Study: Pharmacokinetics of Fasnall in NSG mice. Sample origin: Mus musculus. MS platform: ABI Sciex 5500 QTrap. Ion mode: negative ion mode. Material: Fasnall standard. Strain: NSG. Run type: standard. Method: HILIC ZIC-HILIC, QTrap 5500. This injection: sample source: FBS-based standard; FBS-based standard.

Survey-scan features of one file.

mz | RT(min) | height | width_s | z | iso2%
253.217 | 0.81 | 8.2e2 | 5 | - | -
253.217 | 1.37 | 6.9e4 | 16 | - | -
227.202 | 1.37 | 2.5e4 | 15 | - | -
255.230 | 1.39 | 2.4e5 | 23 | - | -
269.249 | 1.39 | 2.4e4 | 20 | - | -
143.108 | 1.47 | 1.1e5 | 11 | - | -
227.202 | 2.48 | 3.0e3 | 23 | - | -
88.052 | 2.51 | 1.1e4 | 120 | - | -
73.030 | 2.61 | 2.5e4 | 120 | - | -
87.009 | 3.04 | 9.8e5 | 12 | - | -
71.014 | 3.04 | 1.3e4 | 10 | - | -
44.998 | 3.21 | 1.4e6 | 123 | - | -
59.014 | 3.27 | 5.5e5 | 76 | - | -
62.033 | 3.34 | 3.8e6 | 76 | - | -
147.045 | 3.70 | 4.5e4 | 11 | - | -
78.960 | 4.59 | 9.7e2 | 7 | - | -
120.012 | 4.77 | 6.2e3 | 16 | - | -
78.960 | 5.24 | 4.7e2 | 9 | - | -
120.012 | 5.29 | 2.2e4 | 6 | - | -
120.012 | 5.64 | 6.8e4 | 7 | - | -
120.012 | 5.78 | 2.5e4 | 6 | - | -
79.957 | 5.83 | 4.8e2 | 14 | - | -
120.012 | 6.02 | 8.5e4 | 7 | - | -
102.056 | 6.20 | 3.3e5 | 11 | - | -
128.035 | 6.23 | 9.3e4 | 11 | - | -
79.957 | 6.34 | 4.2e4 | 11 | - | -
88.040 | 6.46 | 1.1e5 | 12 | - | -
115.004 | 6.46 | 3.0e4 | 12 | - | -
120.012 | 6.55 | 1.3e4 | 10 | - | -
73.033 | 6.66 | 4.9e4 | 11 | - | -
99.009 | 6.66 | 7.7e3 | 14 | - | -
78.960 | 6.81 | 3.5e2 | 11 | - | -
71.014 | 6.87 | 5.2e3 | 13 | - | -
120.012 | 6.99 | 2.5e4 | 5 | - | -
120.012 | 7.14 | 8.6e4 | 8 | - | -
115.004 | 7.21 | 6.4e4 | 13 | - | -
71.014 | 7.21 | 1.9e4 | 8 | - | -
74.007 | 7.24 | 5.2e2 | 17 | - | -
71.014 | 7.27 | 2.1e4 | 11 | - | -
120.012 | 7.27 | 3.6e3 | 20 | - | -
115.004 | 7.33 | 7.3e4 | 13 | - | -
120.012 | 7.62 | 2.9e3 | 12 | - | -
71.014 | 8.46 | 4.8e3 | 21 | - | -
87.009 | 10.73 | 1.7e3 | 26 | - | -
